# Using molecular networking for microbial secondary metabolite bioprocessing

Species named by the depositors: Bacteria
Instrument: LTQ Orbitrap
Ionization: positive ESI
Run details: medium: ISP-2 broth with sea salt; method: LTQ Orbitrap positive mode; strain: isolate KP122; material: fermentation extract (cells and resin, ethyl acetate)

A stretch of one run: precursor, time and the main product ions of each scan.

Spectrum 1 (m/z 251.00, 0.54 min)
204.2586 (11), 204.1736 (2), 174.9922 (100), 98.9843 (67)

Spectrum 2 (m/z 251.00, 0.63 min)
204.2614 (14), 204.1766 (3), 193.0025 (3), 174.9921 (100), 98.9843 (81)

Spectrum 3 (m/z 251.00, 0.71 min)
204.2589 (11), 204.1741 (2), 193.0030 (2), 174.9921 (100), 116.9945 (2), 98.9843 (65)

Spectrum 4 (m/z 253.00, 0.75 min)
204.2592 (20), 204.1736 (5), 199.0588 (4), 180.2282 (3), 176.9891 (67), 175.9948 (3), 174.9921 (68), 154.1330 (3), 119.9999 (3), 116.9949 (3), 111.9702 (3), 98.9843 (100), 98.0352 (2), 56.9928 (3)

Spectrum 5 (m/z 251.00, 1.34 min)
204.2580 (12), 204.1733 (2), 174.9921 (100), 98.9843 (68)

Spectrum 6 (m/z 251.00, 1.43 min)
204.2594 (12), 204.1744 (3), 174.9921 (100), 140.0111 (3), 98.9843 (75)

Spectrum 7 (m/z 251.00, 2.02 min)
204.2567 (12), 174.9921 (100), 98.9842 (77)

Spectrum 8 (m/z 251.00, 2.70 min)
236.1387 (4), 204.2565 (11), 174.9918 (100), 98.9841 (74)

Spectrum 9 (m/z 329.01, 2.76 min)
252.9970 (100), 252.0034 (7), 251.0000 (53), 204.2574 (5), 176.9890 (15), 174.9921 (33), 98.9843 (14)

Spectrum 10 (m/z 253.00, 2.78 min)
229.9719 (3), 225.2498 (3), 217.1832 (2), 204.2561 (21), 204.1712 (4), 199.0628 (3), 176.9892 (63), 175.9953 (3), 174.9922 (64), 170.1601 (3), 147.1102 (3), 133.1295 (3), 98.9843 (100), 77.8863 (2)

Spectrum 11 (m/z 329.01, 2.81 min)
252.9969 (100), 252.0034 (8), 251.0000 (54), 204.2581 (5), 176.9891 (15), 174.9921 (31), 98.9842 (14)

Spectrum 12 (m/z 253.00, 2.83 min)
223.2202 (3), 204.2596 (22), 198.0670 (4), 195.8391 (3), 176.9891 (68), 175.9956 (5), 174.9921 (71), 116.9951 (3), 109.9061 (3), 98.9843 (100), 96.0779 (2)

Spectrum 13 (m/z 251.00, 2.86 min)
204.2567 (12), 204.1725 (2), 199.0617 (3), 174.9921 (100), 98.9843 (74)

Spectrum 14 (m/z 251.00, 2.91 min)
204.2586 (11), 174.9921 (100), 98.9843 (76)

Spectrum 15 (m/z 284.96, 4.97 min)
273.8167 (2), 248.9836 (2), 222.9678 (100), 186.9914 (26), 160.9760 (15), 124.9995 (12), 98.9840 (2)

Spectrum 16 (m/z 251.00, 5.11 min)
216.0173 (2), 204.2571 (13), 204.1718 (3), 174.9914 (100), 116.9943 (3), 98.9838 (76)

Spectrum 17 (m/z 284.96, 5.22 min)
273.8167 (2), 248.9833 (2), 222.9675 (100), 186.9912 (26), 160.9758 (16), 124.9993 (13)

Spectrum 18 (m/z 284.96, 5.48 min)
273.8161 (2), 248.9829 (2), 222.9671 (100), 186.9909 (26), 160.9755 (15), 124.9992 (13), 98.9837 (2)

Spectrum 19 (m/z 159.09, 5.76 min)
159.0913 (100), 132.0805 (1), 130.0649 (46)

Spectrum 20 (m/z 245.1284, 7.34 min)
228.1019 (2), 217.1333 (100), 200.1070 (5), 131.0492 (4), 120.0808 (70), 70.0652 (4)

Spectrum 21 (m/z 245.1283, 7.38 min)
228.1018 (2), 217.1331 (100), 200.1068 (5), 131.0492 (5), 120.0807 (73), 70.0652 (5)

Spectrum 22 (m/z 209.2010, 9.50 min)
209.2010 (100), 153.1385 (87), 97.0761 (9)

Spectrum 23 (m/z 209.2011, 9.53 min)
209.2010 (100), 153.1385 (73), 97.0761 (8)

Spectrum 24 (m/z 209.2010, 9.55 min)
209.2012 (27), 154.1420 (3), 153.1386 (100), 97.0761 (10)

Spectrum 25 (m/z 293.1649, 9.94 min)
273.8176 (4), 247.1441 (2), 237.1120 (5), 204.2595 (3), 200.1263 (11), 199.1227 (100), 189.1022 (6), 187.1230 (5), 105.0700 (10), 95.0605 (3)

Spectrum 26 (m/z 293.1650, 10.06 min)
274.1434 (4), 266.1283 (3), 248.1281 (2), 247.1438 (5), 237.1118 (11), 204.2616 (10), 200.1259 (13), 199.1227 (100), 199.0957 (2), 105.0698 (5)

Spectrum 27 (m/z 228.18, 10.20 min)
228.1786 (18), 199.1802 (48), 182.1539 (100), 171.1129 (4), 154.1591 (4), 86.0965 (5)

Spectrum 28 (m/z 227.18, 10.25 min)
199.1805 (48), 182.1541 (100), 171.1131 (4), 154.1593 (5), 86.0967 (5)

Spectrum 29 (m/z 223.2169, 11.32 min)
223.2170 (74), 167.1544 (90), 153.1389 (100), 97.0763 (18)

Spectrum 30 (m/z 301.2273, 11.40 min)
246.1678 (10), 245.1644 (100), 207.1853 (3), 189.1020 (10), 151.1228 (34), 95.0604 (2)

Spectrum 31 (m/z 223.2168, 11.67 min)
223.2168 (63), 167.1542 (100), 153.1388 (16), 97.0762 (6)

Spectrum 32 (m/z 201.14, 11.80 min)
201.1387 (15), 110.0840 (12), 105.0700 (100), 97.0762 (13)

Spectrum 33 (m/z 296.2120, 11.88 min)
154.1420 (6), 153.1386 (100), 144.0809 (15), 97.0762 (3)

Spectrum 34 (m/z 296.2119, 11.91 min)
154.1420 (4), 153.1387 (100), 144.0809 (15), 97.0762 (3)

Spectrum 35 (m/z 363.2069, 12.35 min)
346.1992 (2), 345.1957 (11), 304.1890 (5), 303.1854 (26), 293.1648 (6), 273.8179 (7), 260.1476 (4), 259.1440 (27), 242.1368 (15), 241.1333 (100), 213.1390 (3), 200.1258 (7), 199.1228 (60), 105.0699 (6)

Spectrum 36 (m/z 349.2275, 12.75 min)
294.1676 (11), 293.1643 (100), 255.1853 (6), 245.1645 (5), 243.1853 (4), 200.1259 (4), 199.1226 (64), 105.0699 (4)

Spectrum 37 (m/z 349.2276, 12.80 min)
294.1675 (15), 293.1642 (100), 255.1852 (5), 245.1644 (5), 243.1852 (4), 229.1695 (2), 200.1258 (6), 199.1225 (62), 187.1227 (2), 151.1228 (2), 105.0698 (4)

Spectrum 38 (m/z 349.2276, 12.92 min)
294.1679 (18), 293.1645 (100), 273.8180 (3), 255.1855 (6), 245.1648 (11), 243.1855 (6), 229.1699 (8), 202.1098 (2), 199.1229 (16), 189.1021 (2), 187.1228 (3), 151.1229 (15), 105.0700 (3)

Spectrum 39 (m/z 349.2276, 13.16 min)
294.1681 (19), 293.1647 (100), 255.1855 (7), 245.1648 (14), 243.1856 (8), 229.1699 (7), 202.1099 (3), 199.1229 (9), 189.1023 (3), 187.1230 (3), 151.1230 (19), 105.0700 (4)

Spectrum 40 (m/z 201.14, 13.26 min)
201.1387 (20), 110.0840 (9), 105.0700 (100), 97.0762 (10)

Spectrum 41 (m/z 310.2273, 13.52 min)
167.1540 (100), 144.0808 (11)

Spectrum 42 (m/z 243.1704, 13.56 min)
226.1430 (23), 198.1482 (100), 86.0964 (13)

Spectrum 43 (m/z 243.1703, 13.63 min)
226.1430 (23), 198.1482 (100), 86.0964 (11)

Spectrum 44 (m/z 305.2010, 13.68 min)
305.2008 (4), 214.1463 (7), 202.1417 (6), 201.1383 (100), 110.0839 (8), 109.0760 (4), 105.0699 (43), 103.0543 (4)

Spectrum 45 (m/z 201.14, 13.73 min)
201.1386 (43), 110.0840 (5), 105.0700 (100), 97.0762 (12)

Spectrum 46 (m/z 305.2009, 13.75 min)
305.2013 (2), 273.8179 (3), 214.1464 (6), 204.2595 (2), 202.1418 (9), 201.1385 (100), 110.0839 (9), 109.0761 (4), 106.0733 (3), 105.0700 (47), 103.0544 (5)

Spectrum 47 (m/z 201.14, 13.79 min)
201.1384 (65), 110.0839 (5), 105.0699 (100), 97.0761 (12)

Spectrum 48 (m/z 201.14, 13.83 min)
201.1385 (82), 110.0839 (4), 105.0699 (100), 97.0761 (13)

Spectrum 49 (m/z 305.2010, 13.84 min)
305.2007 (2), 273.8181 (4), 214.1464 (7), 204.2613 (3), 202.1418 (10), 201.1384 (100), 110.0839 (8), 109.0761 (3), 106.0732 (3), 105.0700 (40), 103.0544 (4)

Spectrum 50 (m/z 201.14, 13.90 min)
201.1386 (42), 110.0840 (4), 105.0700 (100), 97.0762 (12)

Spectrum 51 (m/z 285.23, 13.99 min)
273.8180 (3), 248.9845 (2), 244.2057 (4), 229.1699 (5), 222.9686 (90), 216.1575 (12), 215.1543 (100), 204.2598 (2), 186.9921 (22), 181.1700 (7), 160.9766 (12), 125.0000 (12), 105.0700 (7), 98.9843 (2)

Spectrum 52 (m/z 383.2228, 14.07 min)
241.1529 (14), 240.1495 (100), 144.0810 (11)

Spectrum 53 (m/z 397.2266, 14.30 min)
304.1884 (2), 303.1853 (12), 294.1681 (6), 293.1646 (32), 292.1890 (3), 291.1853 (19), 277.1696 (9), 273.8177 (2), 255.1684 (10), 254.1650 (100), 202.1100 (5), 200.1260 (4), 199.1228 (38), 144.0809 (7)

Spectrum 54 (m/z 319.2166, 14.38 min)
319.2166 (3), 279.1933 (5), 278.1898 (35), 273.8178 (3), 228.1619 (6), 216.1573 (10), 215.1541 (100), 204.2597 (2), 174.1276 (3), 124.0996 (4), 105.0699 (29), 103.0543 (3)

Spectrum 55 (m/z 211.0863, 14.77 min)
211.0865 (66), 205.7578 (2), 204.1803 (5), 199.0816 (4), 194.1174 (4), 194.0791 (34), 186.0735 (4), 185.0710 (19), 183.1490 (17), 170.0792 (15), 169.0760 (100), 164.8099 (3), 125.9996 (3), 121.0267 (3)

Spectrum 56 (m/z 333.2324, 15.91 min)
278.1729 (17), 277.1693 (100), 230.1733 (2), 229.1697 (16), 186.1151 (4), 173.1073 (7), 151.1229 (3), 105.0700 (4)

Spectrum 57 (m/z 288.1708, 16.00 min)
224.9656 (46), 222.9686 (23), 204.1130 (3), 188.9890 (6), 187.0864 (39), 186.9921 (11), 162.9734 (4), 160.9765 (7), 144.0806 (100), 124.9999 (9)

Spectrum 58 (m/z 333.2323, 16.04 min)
288.1704 (7), 278.1730 (19), 277.1693 (100), 273.8180 (2), 230.1733 (3), 229.1697 (18), 186.1152 (4), 173.1073 (8), 151.1230 (3), 105.0700 (4)

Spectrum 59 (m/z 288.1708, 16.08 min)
270.1596 (2), 224.9654 (16), 222.9685 (8), 204.1128 (3), 188.9889 (2), 187.0862 (41), 186.9920 (4), 160.9764 (2), 144.0804 (100), 124.9998 (3)

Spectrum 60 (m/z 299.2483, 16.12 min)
244.1886 (15), 243.1852 (100), 230.1732 (4), 229.1696 (28), 173.1072 (14)

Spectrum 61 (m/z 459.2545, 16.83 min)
317.1842 (17), 316.1807 (100), 173.1073 (19), 144.0811 (2)

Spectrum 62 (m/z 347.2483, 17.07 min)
278.1730 (18), 277.1692 (100), 244.1887 (3), 243.1853 (17), 199.1229 (5), 186.1152 (2), 173.1072 (6), 105.0699 (4)

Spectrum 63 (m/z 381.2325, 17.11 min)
290.1777 (7), 289.1694 (8), 278.1730 (16), 277.1693 (100), 275.1539 (4), 273.8179 (3), 199.1229 (18), 186.1151 (21), 185.1073 (10), 173.1073 (3), 171.0916 (4)

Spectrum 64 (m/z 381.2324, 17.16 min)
290.1777 (7), 289.1697 (9), 278.1732 (16), 277.1694 (100), 275.1544 (3), 199.1230 (19), 186.1153 (22), 185.1074 (10), 173.1073 (3), 171.0918 (3)

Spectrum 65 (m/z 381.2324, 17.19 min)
381.2321 (8), 290.1776 (7), 289.1694 (8), 278.1730 (18), 277.1693 (100), 275.1541 (4), 273.8179 (3), 200.1258 (2), 199.1229 (17), 187.1183 (2), 186.1151 (23), 185.1073 (10), 173.1073 (3), 171.0916 (4)

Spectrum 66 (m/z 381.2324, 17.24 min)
290.1775 (7), 289.1696 (7), 278.1729 (17), 277.1693 (100), 275.1537 (3), 273.8176 (9), 268.1331 (2), 199.1228 (17), 187.1178 (3), 186.1151 (21), 185.1073 (9), 173.1072 (2), 171.0916 (4)

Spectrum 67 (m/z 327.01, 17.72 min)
257.2009 (2), 250.9997 (100), 174.9919 (32), 98.9842 (10)

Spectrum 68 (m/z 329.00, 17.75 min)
273.8178 (2), 252.9970 (100), 252.0035 (8), 251.0002 (56), 176.9891 (18), 174.9921 (38), 98.9843 (18)

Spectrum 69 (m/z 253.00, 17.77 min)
176.9891 (62), 175.9957 (5), 174.9921 (61), 140.0107 (2), 116.9950 (3), 98.9843 (100)

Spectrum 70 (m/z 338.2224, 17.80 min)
310.2276 (3), 282.1589 (13), 281.1521 (100), 255.1493 (3), 227.1542 (13)

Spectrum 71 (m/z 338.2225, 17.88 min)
310.2273 (3), 282.1585 (12), 281.1517 (100), 255.1490 (3), 227.1539 (13)

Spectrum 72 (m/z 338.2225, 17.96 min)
310.2273 (3), 282.1578 (14), 281.1517 (100), 255.1491 (3), 227.1541 (11)

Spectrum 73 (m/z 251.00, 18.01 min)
204.1857 (2), 193.0019 (2), 174.9919 (100), 98.9842 (75)

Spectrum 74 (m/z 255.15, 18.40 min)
227.1539 (31), 226.1224 (4), 213.1020 (66), 199.0863 (100), 185.1072 (5), 171.0915 (3), 170.0602 (5)

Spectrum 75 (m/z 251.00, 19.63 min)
245.1802 (2), 241.8131 (2), 199.0786 (4), 193.0024 (3), 174.9920 (100), 132.1117 (2), 127.0857 (2), 116.8510 (2), 98.9842 (76), 85.0497 (2), 80.0676 (2)

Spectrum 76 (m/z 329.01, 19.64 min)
289.1597 (2), 284.0769 (2), 273.8183 (2), 252.9971 (100), 252.0035 (9), 251.0001 (52), 176.9891 (14), 174.9921 (32), 98.9843 (14)

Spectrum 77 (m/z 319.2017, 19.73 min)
301.2195 (4), 275.2121 (4), 273.8181 (5), 235.1440 (44), 218.1175 (81), 217.1336 (68), 192.1382 (100)

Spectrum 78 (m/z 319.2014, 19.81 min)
301.2195 (6), 275.2117 (4), 273.8178 (9), 235.1437 (46), 218.1173 (96), 217.1333 (71), 192.1381 (100), 105.0695 (2)

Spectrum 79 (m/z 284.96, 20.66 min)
273.8176 (5), 248.9841 (2), 241.2271 (3), 222.9685 (100), 201.1597 (5), 186.9921 (24), 184.1331 (31), 183.1492 (15), 160.9764 (15), 158.1539 (37), 124.9999 (13), 98.9842 (3)

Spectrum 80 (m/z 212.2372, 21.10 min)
212.2371 (100), 204.1878 (9), 201.1160 (7), 187.0882 (7), 186.8782 (6), 186.2023 (7), 91.0539 (7), 84.1089 (7), 83.0017 (7), 74.8761 (7), 56.0402 (7)

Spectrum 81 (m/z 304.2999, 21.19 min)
273.8179 (10), 251.9709 (2), 213.2405 (12), 212.2371 (100), 91.0542 (2)

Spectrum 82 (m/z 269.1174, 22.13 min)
264.1052 (6), 251.9561 (6), 251.2357 (6), 251.2006 (13), 250.2244 (52), 232.2144 (12), 208.2135 (11), 204.1830 (5), 162.0627 (7), 124.8368 (5), 123.1068 (5), 120.0351 (5), 105.0336 (100), 93.8860 (5)

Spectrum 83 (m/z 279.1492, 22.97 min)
273.8179 (2), 237.1382 (26), 236.1301 (2), 162.0912 (18), 149.0232 (15), 136.0756 (100)

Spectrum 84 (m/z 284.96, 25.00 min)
273.8181 (6), 266.2560 (40), 248.9851 (3), 248.2454 (10), 222.9688 (100), 186.9922 (25), 160.9767 (14), 125.0001 (12)

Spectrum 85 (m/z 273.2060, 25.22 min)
259.1902 (100), 217.1434 (55), 203.1277 (31), 185.1172 (9), 149.0962 (4), 139.1118 (5), 121.1012 (2)

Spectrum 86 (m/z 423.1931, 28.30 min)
342.1824 (3), 319.1673 (6), 302.1597 (5), 301.1563 (42), 284.0784 (2), 280.1776 (15), 279.1744 (100), 273.8177 (2), 240.1518 (3), 239.1493 (5), 133.0649 (24)

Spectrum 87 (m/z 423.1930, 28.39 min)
377.3249 (2), 342.1822 (3), 319.1665 (4), 302.1591 (5), 301.1559 (39), 284.0779 (2), 280.1773 (15), 279.1740 (100), 273.8178 (12), 240.1515 (4), 239.1482 (4), 204.1863 (2), 133.0648 (25)

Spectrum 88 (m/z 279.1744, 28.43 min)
273.8181 (4), 272.2900 (3), 271.9747 (2), 261.1635 (9), 251.9823 (2), 222.9692 (5), 205.0857 (7), 173.0961 (27), 167.0340 (11), 155.0856 (3), 149.0233 (81), 145.1017 (4), 134.0683 (3), 133.0648 (100)

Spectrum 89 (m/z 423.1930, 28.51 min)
329.1271 (5), 319.1669 (8), 302.1594 (10), 301.1561 (44), 284.0786 (5), 280.1772 (23), 279.1743 (100), 273.8172 (5), 272.7079 (4), 272.0207 (4), 271.9889 (4), 251.9882 (4), 239.1491 (5), 133.0648 (33)

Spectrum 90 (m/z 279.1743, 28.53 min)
273.8181 (73), 265.7476 (8), 264.1049 (10), 258.9602 (8), 251.9950 (11), 223.0367 (7), 204.1863 (10), 199.1068 (13), 174.8793 (6), 133.0649 (100), 128.9914 (6), 115.9186 (6), 111.0993 (7), 91.1178 (6)

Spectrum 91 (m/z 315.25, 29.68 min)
259.1897 (100), 203.1272 (42), 185.1170 (15), 139.1116 (3)
